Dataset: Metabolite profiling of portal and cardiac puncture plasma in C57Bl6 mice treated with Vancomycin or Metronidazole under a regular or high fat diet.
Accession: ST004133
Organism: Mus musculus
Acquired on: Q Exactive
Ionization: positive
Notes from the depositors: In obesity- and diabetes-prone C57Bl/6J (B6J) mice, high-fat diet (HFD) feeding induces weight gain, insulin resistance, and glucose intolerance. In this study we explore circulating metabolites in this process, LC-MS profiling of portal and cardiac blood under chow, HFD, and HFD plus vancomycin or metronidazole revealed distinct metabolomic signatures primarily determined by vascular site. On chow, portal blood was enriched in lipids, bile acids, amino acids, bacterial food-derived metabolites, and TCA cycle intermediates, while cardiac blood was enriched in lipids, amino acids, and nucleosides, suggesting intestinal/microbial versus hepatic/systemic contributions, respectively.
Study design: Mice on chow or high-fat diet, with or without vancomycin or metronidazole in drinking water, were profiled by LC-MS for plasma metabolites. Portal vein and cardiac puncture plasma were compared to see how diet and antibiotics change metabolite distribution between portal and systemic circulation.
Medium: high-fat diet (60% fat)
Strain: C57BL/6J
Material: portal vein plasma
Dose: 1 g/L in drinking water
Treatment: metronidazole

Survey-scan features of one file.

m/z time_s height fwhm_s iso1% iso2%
115.045 247 3.8e5 3 - -
481.793 247 1.8e5 7 - -
484.785 247 6.3e5 7 - -
664.156 247 1.8e5 5 - -
173.080 247 1.7e5 7 - -
116.046 247 4.2e5 6 - -
717.158 247 2.6e5 5 40 -
141.017 248 1.6e6 3 - -
228.194 248 2.1e5 11 - -
482.787 248 1.7e6 7 - -
232.189 248 2.3e5 8 - -
480.789 248 1.9e6 7 - -
155.042 248 9.9e5 7 - -
214.179 248 4.4e5 7 - -
498.761 248 2.0e5 7 - -
616.171 249 3.8e5 10 - -
146.055 249 3.2e5 6 - -
141.017 249 2.2e6 1 - -
178.118 249 7.9e5 6 - -
134.057 249 7.8e5 7 - -
177.075 249 1.8e5 9 - -
697.205 249 1.8e5 8 - -
470.849 249 1.7e5 10 - -
176.091 249 1.5e5 7 - -
147.075 249 2.4e5 8 - -
147.050 249 2.1e5 14 - -
342.246 249 1.9e5 11 - -
265.112 249 4.5e5 5 - -
72.044 249 2.7e5 6 - -
360.066 249 1.9e5 6 - -
528.389 249 1.9e5 6 - -
496.764 249 1.8e5 8 - -
267.057 250 2.4e6 7 9 -
478.792 250 6.3e5 7 14 -
73.039 250 4.3e5 7 - -
175.070 250 2.7e5 10 - -
499.368 250 2.4e5 8 - -
441.828 250 2.2e5 6 - -
483.791 250 1.8e5 7 - -
501.867 250 1.8e5 9 - -
194.065 250 9.2e5 10 - -
503.865 250 5.3e5 9 16 102
162.054 250 4.7e5 10 - -
510.203 250 1.7e5 5 - -
146.055 250 3.0e5 2 - -
470.348 251 3.4e5 9 19 -
246.150 251 1.8e5 6 - -
572.432 251 1.6e5 4 41 -
135.064 251 5.5e5 2 - -
480.833 251 2.7e5 11 - -
133.085 251 2.3e5 3 - -
211.037 251 1.6e5 9 - -
503.048 251 3.2e5 36 - -
412.306 251 1.6e5 4 - -
130.158 252 1.1e6 16 - -
177.038 252 5.6e5 8 - -
441.326 252 4.5e5 10 - -
283.173 252 2.7e5 68 - -
507.861 252 1.8e5 8 - -
497.057 252 6.5e5 27 - -
501.051 252 5.9e5 38 - -
287.108 252 5.4e5 7 13 -
158.080 252 4.7e5 9 - -
607.056 252 1.6e5 15 - -
282.153 252 4.0e5 8 - -
393.048 252 3.9e5 47 - -
719.052 252 3.8e5 43 - -
218.064 252 3.1e5 9 - -
247.116 252 1.8e5 9 - -
133.066 252 2.7e5 8 - -
85.039 252 2.2e5 15 - -
389.054 252 2.1e5 41 - -
196.125 253 5.0e5 12 13 -
369.349 253 3.5e5 6 - -
310.184 253 3.3e5 9 16 -
707.069 253 2.1e5 33 - -
94.065 253 1.6e5 63 - -
159.028 253 1.2e6 9 8 -
709.067 253 7.8e5 47 - -
499.054 253 7.8e5 40 - -
391.051 253 4.1e5 46 - -
133.085 253 2.6e5 10 - -
395.045 253 2.3e5 33 - -
713.061 253 1.8e6 47 11 -
442.057 253 3.9e5 45 - -
204.085 254 7.0e5 12 - -
202.070 254 5.6e5 16 11 -
271.090 254 4.2e5 9 15 -
144.065 254 3.8e5 12 - -
170.969 254 2.2e5 6 - -
164.037 254 3.8e5 12 - -
95.012 254 1.7e5 10 - -
210.058 254 2.6e5 11 - -
248.093 255 4.1e5 11 13 -
216.085 256 9.7e5 16 - -
264.088 256 3.3e5 10 13 -
180.101 256 1.7e5 8 - -
216.122 256 2.6e5 11 - -
495.060 256 2.3e5 35 - -
155.044 256 9.7e5 9 9 -
552.057 256 1.9e5 27 - -
209.054 256 2.6e6 11 - -
338.047 256 1.7e6 48 - -
711.064 256 1.5e6 47 - -
715.058 256 1.5e6 46 - -
340.045 256 1.4e6 48 - -
446.051 256 1.1e6 47 - -
444.054 256 1.0e6 47 - -
717.055 256 8.5e5 45 - -
154.060 256 7.9e5 11 - -
448.048 256 7.4e5 46 - -
179.040 256 5.0e5 31 - -
286.101 256 3.9e5 11 - -
166.049 256 3.4e5 9 - -
212.148 256 3.0e5 13 - -
198.075 256 2.1e5 9 - -
227.065 256 1.6e5 9 - -
200.127 256 1.5e5 9 - -
336.050 257 8.1e5 50 - -
285.045 257 5.9e5 47 - -
184.059 257 5.7e5 14 - -
450.045 257 2.7e5 45 - -
168.065 257 2.1e5 10 - -
179.044 257 6.8e5 11 - -
217.103 257 5.3e5 10 - -
186.075 258 6.1e5 10 - -
177.043 258 5.3e5 32 - -
287.042 258 3.9e5 19 - -
286.074 259 6.9e5 9 - -
138.054 259 7.4e5 9 9 -
283.048 259 3.5e5 47 - -
181.037 259 1.7e5 30 - -
153.065 259 1.9e6 7 7 -
553.056 260 1.7e5 27 - -
130.158 260 1.1e6 3 - -
342.042 260 5.2e5 50 - -
104.070 261 1.6e5 5 - -
712.062 262 1.9e5 27 - -
118.086 262 5.3e5 5 - -
492.361 262 3.2e5 10 60 -
550.403 262 1.6e5 9 - -
434.319 262 2.9e5 9 50 -
222.147 262 1.8e5 6 - -
463.340 263 3.4e5 10 - -
521.382 263 2.2e5 9 61 -
173.066 263 7.4e5 3 7 -
270.189 263 1.6e5 6 - -
463.841 264 2.0e5 9 - -
130.158 264 1.4e6 4 - -
130.060 264 4.4e5 8 5 -
253.163 264 3.8e5 7 - -
285.080 264 2.4e5 11 - -
523.114 264 1.8e5 3 27 -
127.111 264 1.6e5 12 - -
153.040 264 3.9e5 9 - -
263.101 264 2.5e5 11 - -
554.053 264 1.8e5 25 - -
302.069 264 2.4e5 11 - -
74.096 265 2.4e6 20 - -
328.230 265 2.3e5 7 - -
130.158 267 1.4e6 1 - -
93.036 268 1.8e6 6 - -
130.158 268 1.5e6 1 - -
474.203 268 3.5e5 4 - -
102.066 268 1.7e6 7 3 -
121.071 269 2.4e6 5 2 -
274.120 269 4.4e5 7 - -
214.154 269 2.0e5 4 12 -
208.132 269 1.8e5 6 17 -
79.021 270 4.1e5 51 - -
550.625 271 2.1e5 4 - -
143.153 271 2.5e5 19 - -
130.158 271 2.1e6 4 - -
79.021 272 4.1e5 1 - -
302.069 273 3.8e5 9 - -
188.091 273 3.6e5 11 - -
543.395 273 2.2e5 9 60 -
514.374 273 3.2e5 8 55 -
485.353 273 3.4e5 7 55 -
214.084 274 2.0e5 3 - -
144.981 274 3.7e5 23 - -
190.070 275 1.4e6 8 - -
176.054 275 1.2e6 3 7 -
134.044 275 5.7e5 6 4 -
158.044 275 5.1e5 6 6 -
180.064 275 4.9e5 5 8 -
172.059 275 3.8e5 8 - -
146.979 275 2.3e5 23 - -
228.106 275 1.7e5 8 - -
456.332 275 2.7e5 9 57 -
140.106 275 4.7e5 11 - -
220.018 276 3.6e5 8 11 -
176.054 276 1.2e6 3 - -
145.049 276 3.3e5 12 - -
148.060 276 1.9e5 8 - -
427.311 276 1.6e5 7 - -
360.360 276 1.6e5 8 30 -
130.049 277 1.5e6 8 6 -
127.038 277 2.8e5 11 8 -
130.158 277 2.4e6 5 - -
